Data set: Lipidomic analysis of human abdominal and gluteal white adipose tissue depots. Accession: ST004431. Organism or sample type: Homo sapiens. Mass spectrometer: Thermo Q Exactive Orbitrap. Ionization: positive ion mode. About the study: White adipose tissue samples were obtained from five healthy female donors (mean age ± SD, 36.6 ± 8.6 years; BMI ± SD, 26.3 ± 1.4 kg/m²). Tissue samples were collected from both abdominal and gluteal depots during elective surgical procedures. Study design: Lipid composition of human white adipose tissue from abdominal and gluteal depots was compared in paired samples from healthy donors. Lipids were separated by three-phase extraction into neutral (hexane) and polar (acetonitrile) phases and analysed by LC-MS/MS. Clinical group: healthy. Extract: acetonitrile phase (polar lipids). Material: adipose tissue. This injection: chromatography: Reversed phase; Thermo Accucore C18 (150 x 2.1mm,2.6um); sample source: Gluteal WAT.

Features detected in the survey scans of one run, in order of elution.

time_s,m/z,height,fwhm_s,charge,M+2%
2001,484.895,2.0e4,66,-,-
2001,354.938,1.9e4,41,-,-
2001,257.978,1.8e4,33,-,-
2003,307.955,4.5e4,63,-,-
2003,600.851,3.2e4,66,-,-
2003,358.883,2.9e4,55,-,-
2003,316.930,2.4e4,66,-,-
2003,379.938,2.1e4,25,-,-
2003,696.728,1.9e4,38,-,-
2003,298.202,1.8e4,33,-,-
2006,464.875,6.6e4,68,-,-
2006,292.943,4.1e4,66,-,-
2006,456.944,3.4e4,46,-,-
2006,338.925,1.9e4,25,-,-
2006,752.742,1.8e4,52,-,-
2009,315.909,2.9e4,79,-,-
2009,325.918,2.3e4,49,-,-
2009,616.768,2.1e4,35,-,-
2009,594.834,2.0e4,47,-,-
2009,286.202,1.6e4,19,-,-
2012,326.986,5.5e4,63,-,-
2012,367.965,4.0e4,71,-,-
2012,348.933,3.4e4,90,-,-
2012,357.956,3.4e4,71,-,-
2012,394.974,2.6e4,33,-,-
2012,436.880,2.6e4,33,-,-
2012,437.914,2.4e4,47,-,-
2012,684.755,2.4e4,57,-,-
2012,279.033,2.2e4,57,-,-
2012,264.967,2.1e4,90,-,-
2012,600.788,2.1e4,30,-,-
2012,440.811,2.1e4,66,-,-
2012,463.891,2.0e4,30,-,-
2012,432.239,2.0e4,38,-,-
2012,519.905,1.8e4,36,-,-
2012,384.297,1.4e4,19,-,-
2014,376.872,3.0e4,60,-,-
2014,546.866,2.8e4,52,-,-
2014,586.803,2.4e4,27,-,-
2014,370.916,2.2e4,68,-,-
2014,292.987,2.2e4,57,-,-
2014,334.223,2.0e4,44,-,-
2014,328.082,1.9e4,16,-,-
2014,396.887,1.8e4,16,-,-
2014,318.228,1.5e4,27,-,-
2017,459.848,2.8e4,60,-,-
2017,261.222,1.9e4,11,-,-
2017,329.233,1.6e4,22,-,-
2020,385.904,3.8e4,55,-,-
2020,278.854,2.3e4,38,-,-
2020,312.226,1.6e4,27,-,-
2023,513.844,8.7e4,8,-,-
2023,531.855,5.7e4,8,-,-
2023,657.588,1.8e4,36,-,-
2023,388.270,1.7e4,38,-,-
2023,360.152,1.6e4,25,-,-
2025,630.569,2.9e4,22,-,-
2025,527.835,2.2e4,60,-,-
2025,540.910,2.0e4,63,-,-
2028,275.278,2.6e4,60,-,-
2028,542.824,2.5e4,55,-,-
2028,447.785,1.9e4,25,-,-
2028,531.410,1.9e4,44,-,-
2028,300.182,1.8e4,22,-,-
2031,486.809,3.5e4,92,-,-
2031,445.961,2.1e4,44,-,-
2034,758.759,2.2e4,63,-,-
2034,332.207,2.0e4,33,-,-
2034,257.101,1.9e4,30,-,-
2036,678.798,2.8e4,76,-,-
2036,306.873,2.1e4,57,-,-
2036,279.196,2.0e4,35,-,-
2036,527.870,2.0e4,44,-,-
2036,504.392,2.0e4,55,-,-
2036,358.296,1.9e4,16,-,-
2036,518.434,1.8e4,14,-,-
2039,571.787,1.8e4,36,-,-
2039,770.284,1.7e4,22,-,-
2042,399.348,1.7e4,17,-,-
2045,342.861,2.6e4,62,-,-
2045,639.774,1.9e4,52,-,-
2047,552.396,1.9e4,57,-,-
2047,283.155,1.7e4,30,-,-
2050,252.204,1.9e4,46,-,-
2050,318.192,1.9e4,33,-,-
2050,532.386,1.8e4,27,-,-
2050,570.831,1.8e4,11,-,-
2053,651.336,1.7e4,41,-,-
2055,419.317,3.9e4,16,-,-
2055,344.281,2.5e4,104,-,-
2055,295.191,2.0e4,84,-,-
2055,448.365,1.9e4,30,-,-
2055,645.791,1.8e4,16,-,-
2058,462.331,2.3e4,35,-,-
2058,454.293,2.0e4,82,-,-
2058,475.311,1.8e4,19,-,-
2058,618.773,1.7e4,24,-,-
2058,354.250,1.7e4,16,-,-
2061,273.134,1.8e4,57,-,-
2064,508.799,2.2e4,100,-,-
2064,549.381,2.0e4,24,-,-
2064,360.275,1.9e4,38,-,-
2064,360.239,1.8e4,27,-,-
2066,444.333,1.5e4,16,-,-
2069,328.082,1.8e4,21,-,-
2069,584.527,1.5e4,22,-,-
2072,645.791,1.8e4,19,-,-
2072,580.920,1.8e4,21,-,-
2074,261.132,1.7e4,19,-,-
2080,314.197,1.9e4,29,-,-
2082,652.247,3.3e4,13,-,-
2085,368.265,1.9e4,73,-,-
2088,356.279,2.4e4,40,-,-
